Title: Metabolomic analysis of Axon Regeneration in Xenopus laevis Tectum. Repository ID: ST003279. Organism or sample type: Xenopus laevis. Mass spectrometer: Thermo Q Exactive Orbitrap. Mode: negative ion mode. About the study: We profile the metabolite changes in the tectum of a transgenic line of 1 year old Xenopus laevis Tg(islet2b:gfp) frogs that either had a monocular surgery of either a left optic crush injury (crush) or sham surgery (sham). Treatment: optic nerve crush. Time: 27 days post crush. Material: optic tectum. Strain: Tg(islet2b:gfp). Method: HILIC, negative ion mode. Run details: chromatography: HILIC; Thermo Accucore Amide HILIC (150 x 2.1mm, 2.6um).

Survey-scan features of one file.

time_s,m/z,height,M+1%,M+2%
126,368.0843,1.4e3,-,-
126,252.1089,1.2e3,-,-
126,256.8222,1.1e3,-,-
126,121.9430,9.9e2,-,-
127,178.9767,2.1e4,-,-
127,316.9482,1.1e4,-,-
127,352.0729,7.3e3,-,-
127,384.9360,6.4e3,-,-
127,332.9224,6.2e3,-,-
127,119.9459,3.8e3,-,-
127,452.9235,3.1e3,-,-
127,231.9456,2.4e3,-,-
127,84.9894,1.9e3,-,-
128,345.1837,1.6e3,-,-
128,301.1004,1.5e3,-,-
129,789.4781,1.4e3,-,-
133,992.8715,1.1e3,-,-
135,421.2271,3.5e4,24,-
135,255.8223,3.5e4,-,-
135,170.8702,3.4e4,-,-
135,158.8459,3.3e4,-,-
135,248.9606,3.2e4,-,-
135,138.8592,3.0e4,-,-
135,139.0010,2.8e4,-,-
135,221.8003,2.7e4,-,-
135,68.9944,2.4e4,-,-
135,186.0014,2.4e4,-,-
135,214.8797,2.3e4,-,-
135,129.9748,2.2e4,-,-
135,258.0467,2.1e4,-,-
135,191.8546,2.1e4,-,-
135,157.8716,2.1e4,-,-
135,223.7982,2.0e4,-,-
135,172.8672,2.0e4,-,-
135,186.1031,2.0e4,11,-
135,146.9377,2.0e4,-,-
135,189.9311,1.8e4,-,-
135,214.1347,1.7e4,17,-
135,231.9316,1.6e4,-,-
135,225.7956,1.5e4,15,-
135,123.9010,1.4e4,-,-
135,180.8129,1.4e4,-,-
135,316.9481,1.3e4,-,-
135,185.8652,1.3e4,-,-
135,328.1282,1.3e4,21,-
135,200.1189,1.3e4,-,-
135,381.1605,1.3e4,-,-
135,259.8164,1.2e4,-,-
135,157.8703,1.2e4,-,-
135,180.8117,1.2e4,-,-
135,114.0163,1.2e4,-,-
135,264.9347,1.1e4,-,-
135,235.9261,1.0e4,-,-
135,200.8051,1.0e4,-,-
135,206.7890,9.8e3,-,-
135,300.0969,9.7e3,-,-
135,182.8961,9.6e3,-,-
135,126.8800,9.0e3,-,-
135,216.8768,8.9e3,-,-
135,314.1126,8.6e3,-,-
135,204.7912,8.5e3,-,-
135,384.9359,7.9e3,-,-
135,206.0126,7.6e3,-,-
135,220.8140,7.5e3,-,-
135,159.8779,7.4e3,-,-
135,141.8672,7.1e3,-,-
135,203.7987,7.1e3,-,-
135,222.8297,7.0e3,-,-
135,224.8033,7.0e3,-,-
135,146.9650,6.9e3,-,-
135,332.9222,6.4e3,-,-
135,119.9459,6.4e3,-,-
135,325.1848,6.2e3,-,-
135,245.9474,6.1e3,-,-
135,254.0124,6.0e3,-,-
135,125.8992,6.0e3,-,-
135,252.0144,5.9e3,-,-
135,179.9022,5.8e3,-,-
135,208.7862,5.8e3,-,-
135,128.8771,5.7e3,-,-
135,277.1308,5.6e3,-,-
135,311.1690,5.5e3,-,-
135,156.0559,5.3e3,-,-
135,287.0782,4.9e3,-,-
135,143.8642,4.7e3,-,-
135,188.9326,4.5e3,-,-
135,383.1576,4.5e3,-,-
135,238.9317,4.1e3,-,-
135,117.0183,4.0e3,-,-
135,125.8981,3.9e3,-,-
135,418.0814,3.9e3,-,-
135,240.8553,3.8e3,-,-
135,197.9628,3.8e3,-,-
135,267.9532,3.6e3,-,-
135,225.8972,3.5e3,-,-
135,108.9345,3.3e3,-,-
135,145.9488,3.0e3,-,-
135,226.8238,3.0e3,-,-
135,232.7638,2.7e3,-,-
135,265.8512,2.7e3,-,-
135,171.8704,2.7e3,-,-
135,126.9040,2.7e3,-,-
135,400.9097,2.7e3,-,-
135,273.8274,2.6e3,-,-
135,177.8441,2.6e3,-,-
135,408.1797,2.5e3,-,-
135,318.0874,2.4e3,-,-
135,387.0784,2.4e3,-,-
135,121.0033,2.3e3,-,-
135,265.9510,2.2e3,-,-
135,180.0521,1.9e3,-,-
135,87.7171,1.8e3,-,-
135,209.0614,1.8e3,-,-
135,250.8842,1.5e3,-,-
135,127.8963,1.5e3,-,-
135,126.9793,1.4e3,-,-
135,227.8943,1.0e3,-,-
136,144.9909,1.4e4,-,-
136,142.8957,1.3e4,-,-
136,196.9465,1.1e4,-,-
136,173.0844,9.2e3,-,-
136,258.9161,8.2e3,-,-
136,305.9635,8.0e3,-,-
136,168.9886,7.7e3,-,-
136,307.9609,6.8e3,-,-
136,159.8687,6.2e3,-,-
136,192.9284,6.0e3,-,-
136,126.9213,4.8e3,-,-
136,126.9349,4.0e3,-,-
136,228.9940,3.9e3,-,-
136,144.8927,3.8e3,-,-
136,222.0801,3.7e3,-,-
136,152.9246,3.7e3,-,-
136,250.1117,3.6e3,-,-
136,104.9527,3.5e3,-,-
136,236.0960,3.5e3,-,-
136,321.1031,2.6e3,-,-
136,452.9235,2.6e3,-,-
136,202.8021,2.1e3,-,-
136,203.8440,1.8e3,-,-
136,154.9228,1.7e3,-,-
136,196.8925,1.4e3,-,-
136,345.1837,1.2e3,-,-
137,93.0067,3.0e4,-,-
137,84.9499,2.5e4,-,-
137,102.9557,1.6e4,-,-
137,134.8627,7.8e3,-,-
137,118.0135,5.4e3,-,-
137,98.9056,5.0e3,-,-
137,105.0182,4.5e3,-,-
137,90.9942,3.5e3,-,-
137,78.9176,3.4e3,-,-
137,232.1091,2.6e3,-,-
137,230.7662,2.4e3,-,-
137,88.0028,2.3e3,-,-
137,172.9406,2.2e3,-,-
137,100.9038,1.8e3,-,-
137,87.7197,1.8e3,-,-
137,160.9945,1.6e3,-,-
137,187.8937,1.2e3,-,-
137,991.9248,1.1e3,-,-
137,90.9961,9.7e2,-,-
142,136.8610,3.1e4,-,-
142,193.8151,2.1e4,-,-
142,128.9586,1.9e4,-,-
142,137.0082,1.7e4,-,-
142,186.0014,1.2e4,-,-
142,112.9813,5.7e3,-,-
142,157.8703,5.6e3,-,-
144,171.8314,1.4e3,-,-
147,135.0301,4.8e3,-,-
148,112.9824,7.4e3,-,-
149,84.9499,3.6e4,-,-
149,189.8575,2.8e4,-,-
149,258.0467,1.8e4,-,-
149,186.0014,1.2e4,-,-
149,102.9556,1.2e4,-,-
149,179.9022,4.1e3,-,-
149,162.8354,1.1e3,-,-
150,311.1690,4.0e3,-,-
150,87.7192,1.6e3,-,-
153,135.0302,2.9e4,-,-
153,316.9482,1.2e4,-,-
153,200.1189,9.0e3,21,-
153,146.9378,8.6e3,-,-
153,325.1846,5.9e3,-,-
153,172.0835,3.3e3,-,-
153,197.9628,2.8e3,-,-
153,108.9345,2.5e3,-,-
153,452.9235,2.4e3,-,-
153,157.8622,2.3e3,-,-
153,265.1482,1.9e3,-,-
153,231.0709,1.8e3,-,-
153,790.5406,1.5e3,-,-
153,87.7207,1.4e3,-,-
153,126.9793,1.2e3,-,-
153,138.9059,1.1e3,-,-
153,182.8994,8.8e2,-,-
154,180.9725,3.2e4,-,-
154,137.0082,3.0e4,-,-
